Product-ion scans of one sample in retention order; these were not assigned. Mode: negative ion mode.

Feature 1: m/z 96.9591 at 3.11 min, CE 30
(78.958 | 11), (79.956 | 5), (96.959 | 100)

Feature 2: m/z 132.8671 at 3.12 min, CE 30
(85.887 | 2), (95.962 | 2), (96.969 | 2), (132.867 | 100)

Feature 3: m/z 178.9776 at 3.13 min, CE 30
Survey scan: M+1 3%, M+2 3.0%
(90.997 | 70), (104.927 | 5), (134.987 | 100), (178.977 | 12)

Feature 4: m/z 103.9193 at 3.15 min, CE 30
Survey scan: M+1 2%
(52.335 | 3), (53.108 | 2), (87.924 | 6), (103.919 | 100)

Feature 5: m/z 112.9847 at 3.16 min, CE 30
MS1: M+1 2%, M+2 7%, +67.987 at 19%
(68.995 | 100)

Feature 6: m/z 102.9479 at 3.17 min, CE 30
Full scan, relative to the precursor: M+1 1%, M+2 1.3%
(59.013 | 23), (63.215 | 13), (66.694 | 11), (74.530 | 11), (83.738 | 11), (87.924 | 100)

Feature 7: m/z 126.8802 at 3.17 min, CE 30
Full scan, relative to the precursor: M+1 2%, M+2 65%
(53.117 | 4), (54.517 | 4), (72.724 | 6), (72.761 | 5), (73.589 | 5), (83.049 | 7), (92.627 | 8), (94.549 | 6), (122.715 | 7), (126.880 | 100)

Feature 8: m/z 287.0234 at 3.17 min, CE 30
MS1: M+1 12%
(61.987 | 5), (75.996 | 4), (76.046 | 5), (125.872 | 7), (156.939 | 7), (164.994 | 7), (239.002 | 8), (241.017 | 11), (243.033 | 100), (272.974 | 5), (275.099 | 6), (287.023 | 6)

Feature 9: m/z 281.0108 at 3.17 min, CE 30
(106.992 | 8), (150.982 | 6), (193.030 | 100), (194.030 | 3), (237.021 | 54), (281.011 | 55)

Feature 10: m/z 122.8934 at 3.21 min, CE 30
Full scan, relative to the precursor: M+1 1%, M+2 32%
(52.017 | 10), (52.919 | 9), (70.060 | 11), (78.997 | 85), (87.924 | 19), (94.992 | 55), (95.013 | 17), (109.883 | 10), (122.893 | 100)

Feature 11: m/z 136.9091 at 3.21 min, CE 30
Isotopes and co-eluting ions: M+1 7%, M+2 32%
(76.074 | 3), (79.886 | 3), (87.925 | 4), (92.919 | 100), (93.034 | 34), (108.021 | 3), (118.838 | 3)

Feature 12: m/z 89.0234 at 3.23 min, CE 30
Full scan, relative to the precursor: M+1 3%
(57.199 | 2), (59.987 | 2), (71.013 | 4), (89.023 | 100)

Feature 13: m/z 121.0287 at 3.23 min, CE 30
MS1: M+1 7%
(58.353 | 3), (63.270 | 3), (93.033 | 5), (121.029 | 100)

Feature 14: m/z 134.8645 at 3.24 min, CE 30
(63.051 | 2), (90.923 | 5), (90.997 | 16), (91.922 | 2), (104.926 | 3), (134.865 | 100)

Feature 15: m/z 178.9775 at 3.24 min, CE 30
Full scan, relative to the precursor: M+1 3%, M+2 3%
(90.997 | 73), (104.927 | 5), (134.987 | 100), (178.978 | 9)

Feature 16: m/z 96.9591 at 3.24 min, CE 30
(78.958 | 11), (79.956 | 6), (96.959 | 100)

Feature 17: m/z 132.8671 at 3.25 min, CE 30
(58.872 | 2), (66.334 | 2), (94.095 | 2), (104.672 | 2), (109.432 | 2), (132.867 | 100)

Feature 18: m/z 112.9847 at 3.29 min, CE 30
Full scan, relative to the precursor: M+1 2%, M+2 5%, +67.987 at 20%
(68.995 | 100), (112.985 | 4)

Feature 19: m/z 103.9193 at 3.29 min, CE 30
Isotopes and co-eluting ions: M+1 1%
(73.019 | 3), (87.924 | 13), (103.919 | 100)

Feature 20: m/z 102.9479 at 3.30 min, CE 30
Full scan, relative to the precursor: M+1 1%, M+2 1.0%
(59.013 | 24), (87.924 | 100), (100.961 | 15)

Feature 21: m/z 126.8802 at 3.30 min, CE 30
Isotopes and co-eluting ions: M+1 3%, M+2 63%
(82.954 | 6), (83.050 | 6), (124.955 | 6), (126.880 | 100)

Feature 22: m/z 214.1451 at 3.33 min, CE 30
(61.987 | 20), (122.893 | 100), (153.128 | 11), (164.984 | 2), (168.887 | 42), (186.898 | 29), (197.118 | 7), (214.145 | 10)

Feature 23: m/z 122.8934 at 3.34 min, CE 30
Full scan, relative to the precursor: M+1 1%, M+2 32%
(56.966 | 10), (78.997 | 74), (87.924 | 26), (94.992 | 31), (95.013 | 20), (105.935 | 17), (122.893 | 100)

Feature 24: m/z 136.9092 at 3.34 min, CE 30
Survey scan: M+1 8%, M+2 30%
(60.980 | 2), (62.931 | 2), (87.924 | 3), (92.919 | 100), (93.033 | 27), (108.021 | 4)

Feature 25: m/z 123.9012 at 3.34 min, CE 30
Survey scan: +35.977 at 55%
(63.010 | 11), (78.997 | 20), (87.924 | 100), (105.935 | 32), (106.904 | 14), (123.902 | 31)

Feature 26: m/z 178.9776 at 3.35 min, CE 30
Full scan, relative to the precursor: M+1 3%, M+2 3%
(90.997 | 74), (104.927 | 6), (134.987 | 100), (178.978 | 14)

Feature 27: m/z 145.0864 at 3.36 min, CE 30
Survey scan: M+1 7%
(80.964 | 2), (85.929 | 9), (99.081 | 100), (100.084 | 2), (100.952 | 6), (101.060 | 2), (101.951 | 15), (102.922 | 17), (145.086 | 36)

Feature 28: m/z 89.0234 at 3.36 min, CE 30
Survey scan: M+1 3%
(50.536 | 2), (66.642 | 2), (71.012 | 3), (86.433 | 2), (89.023 | 100)

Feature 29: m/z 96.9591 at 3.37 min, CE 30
(78.958 | 11), (79.956 | 6), (96.959 | 100)

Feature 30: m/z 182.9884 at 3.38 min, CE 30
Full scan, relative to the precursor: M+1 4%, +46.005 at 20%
(68.995 | 64), (94.916 | 9), (112.985 | 100), (138.906 | 5), (138.964 | 7), (154.960 | 3)

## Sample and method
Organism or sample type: Homo sapiens
Acquired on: Thermo Q Exactive Orbitrap
Sample: time: 24 h; method: negative mode, reversed phase; material: cultured cells; strain: T24 bladder cancer cell line; chromatography: Reversed phase; Acquity UPLC HSS T3 (150 x 2.1mm,1.8um); sample source: T24 cells
Study: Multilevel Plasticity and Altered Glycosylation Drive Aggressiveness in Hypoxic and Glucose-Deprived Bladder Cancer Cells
